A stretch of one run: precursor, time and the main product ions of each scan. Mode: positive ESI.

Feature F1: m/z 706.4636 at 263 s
644.0058, 100 / 355.0550, 83

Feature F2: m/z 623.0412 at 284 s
623.0327, 100 / 558.0157, 22 / 541.0068, 10 / 540.0050, 68 / 477.9913, 30 /
475.9905, 12 / 455.9853, 12 / 415.9720, 8 / 413.9773, 8 / 393.9698, 13

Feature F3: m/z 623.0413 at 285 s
623.0326, 100 / 558.0167, 18 / 541.0042, 7 / 540.0056, 67 / 477.9907, 29 /
475.9947, 13 / 455.9890, 8 / 415.9727, 8 / 413.9756, 8 / 393.9704, 11

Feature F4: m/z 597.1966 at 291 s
177.1124, 72 / 168.1062, 22 / 166.0905, 33 / 155.0996, 15 / 146.0946, 16 /
144.0780, 26 / 133.0848, 100 / 124.0811, 37 / 102.0679, 30 / 89.0590, 33

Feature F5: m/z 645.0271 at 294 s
645.0203, 56 / 232.1304, 48 / 199.1235, 41 / 177.1113, 55 / 166.0901, 47 /
144.0770, 70 / 133.0870, 100 / 124.0792, 70 / 102.0668, 40 / 89.0607, 64

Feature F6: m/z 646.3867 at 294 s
644.0079, 100 / 393.2170, 6 / 210.1143, 8 / 188.1045, 10 / 177.1115, 20 /
146.0939, 5 / 133.0848, 11 / 124.0817, 12 / 102.0682, 11 / 89.0593, 12

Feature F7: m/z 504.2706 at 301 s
487.2552, 10 / 486.2550, 100 / 440.2483, 10 / 404.8681, 15

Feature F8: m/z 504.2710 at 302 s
486.2515, 100 / 458.2556, 25 / 422.2421, 32 / 381.1013, 22

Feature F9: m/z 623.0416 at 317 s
623.0333, 100 / 558.0165, 27 / 541.0106, 11 / 540.0065, 84 / 477.9888, 28 /
475.9944, 14 / 455.9869, 10 / 413.9768, 8 / 393.9694, 13 / 331.9549, 7

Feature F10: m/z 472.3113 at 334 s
455.2958, 27 / 454.2904, 100 / 397.2885, 20

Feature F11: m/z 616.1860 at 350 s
616.1805, 84 / 614.1723, 24 / 558.1586, 33 / 558.0152, 32 / 557.1599, 53 /
540.0112, 100 / 475.9989, 23 / 455.9810, 18 / 415.9722, 22 / 351.9610, 18

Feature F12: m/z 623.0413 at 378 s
623.0327, 100 / 558.0203, 26 / 541.0066, 10 / 540.0060, 92 / 477.9914, 27 /
475.9946, 20 / 455.9893, 11 / 415.9739, 11 / 413.9765, 14 / 393.9701, 16

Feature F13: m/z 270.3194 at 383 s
270.3163, 100 / 187.2254, 12 / 186.2216, 48 / 184.2047, 5 / 102.1279, 9 /
85.1009, 3 / 74.9302, 4

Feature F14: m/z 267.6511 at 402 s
210.9659, 30 / 184.0736, 100 / 180.9573, 27 / 162.9461, 25 / 154.9404, 18 /
124.9999, 30 / 118.9188, 20 / 112.9907, 30 / 104.1067, 51 / 86.0962, 22

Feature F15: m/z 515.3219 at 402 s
460.2509, 16 / 459.2491, 100 / 313.2715, 5 / 105.1125, 4 / 104.1069, 49

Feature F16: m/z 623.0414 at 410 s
558.0167, 30 / 541.0067, 16 / 540.0081, 100 / 477.9882, 39 / 475.9932, 21 /
455.9893, 15 / 415.9700, 11 / 393.9710, 22 / 331.9520, 10 / 289.9410, 9

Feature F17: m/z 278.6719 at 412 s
228.9758, 25 / 192.9596, 26 / 184.0729, 100 / 180.9549, 23 / 162.9417, 27 /
154.9382, 27 / 124.9995, 22 / 112.9899, 52 / 104.1063, 30 / 86.0978, 24

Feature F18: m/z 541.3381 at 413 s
486.2598, 15 / 485.2626, 100 / 422.4797, 5 / 104.1079, 30

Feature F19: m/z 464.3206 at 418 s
446.3003, 5 / 310.3118, 24 / 293.3030, 21 / 292.3003, 100 / 124.1120, 4 /
98.9849, 10 / 84.0804, 7

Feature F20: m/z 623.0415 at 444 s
558.0187, 24 / 541.0103, 12 / 540.0046, 100 / 477.9923, 32 / 475.9933, 16 /
455.9855, 13 / 415.9724, 8 / 413.9803, 9 / 393.9677, 9 / 331.9570, 8

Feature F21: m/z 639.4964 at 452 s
376.2454, 18 / 375.2420, 44 / 359.2328, 5 / 358.2355, 16 / 357.2306, 100 /
340.2288, 12 / 339.2203, 77 / 321.2100, 19

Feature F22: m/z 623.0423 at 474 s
623.0331, 100 / 558.0170, 26 / 541.0096, 12 / 540.0056, 79 / 477.9893, 33 /
475.9948, 21 / 455.9839, 14 / 415.9676, 15 / 413.9754, 12 / 393.9673, 14

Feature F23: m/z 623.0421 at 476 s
558.0180, 35 / 541.0105, 11 / 540.0050, 100 / 477.9886, 35 / 475.9949, 20 /
455.9892, 15 / 415.9708, 11 / 413.9770, 13 / 393.9723, 17 / 351.9669, 7

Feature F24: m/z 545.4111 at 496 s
545.4023, 100

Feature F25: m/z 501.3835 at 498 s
501.3769, 100 / 226.9505, 5 / 120.9653, 5 / 90.9755, 8

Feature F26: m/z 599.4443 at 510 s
355.2148, 12 / 338.2115, 22 / 337.2050, 100 / 325.2148, 10 / 319.1955, 51 /
93.0707, 4

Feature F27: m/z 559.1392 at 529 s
559.1322, 100 / 346.7831, 3 / 287.0175, 3 / 240.8548, 2 / 227.0395, 3 /
200.9514, 2 / 123.0418, 4

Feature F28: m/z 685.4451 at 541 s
685.4358, 100 / 683.4235, 3 / 486.0138, 3 / 446.7133, 3

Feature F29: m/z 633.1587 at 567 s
419.2329, 45 / 373.1035, 52 / 360.0253, 43 / 357.0687, 100 / 356.0699, 79 /
355.0858, 43 / 301.0601, 52 / 263.1377, 43 / 225.0512, 48 / 223.0617, 55

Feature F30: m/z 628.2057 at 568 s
371.0997, 23 / 359.0262, 32 / 357.0696, 33 / 356.0703, 44 / 355.0695, 100 /
299.0642, 25 / 285.0093, 25 / 281.0544, 34 / 225.0517, 22 / 223.0625, 58

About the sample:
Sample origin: Homo sapiens
Instrument: maXis
Preparation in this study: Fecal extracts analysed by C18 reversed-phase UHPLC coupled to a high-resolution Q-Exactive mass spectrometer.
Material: feces
Clinical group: ulcerative colitis
Data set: IBD Severity Part 2 Human Samples
Repository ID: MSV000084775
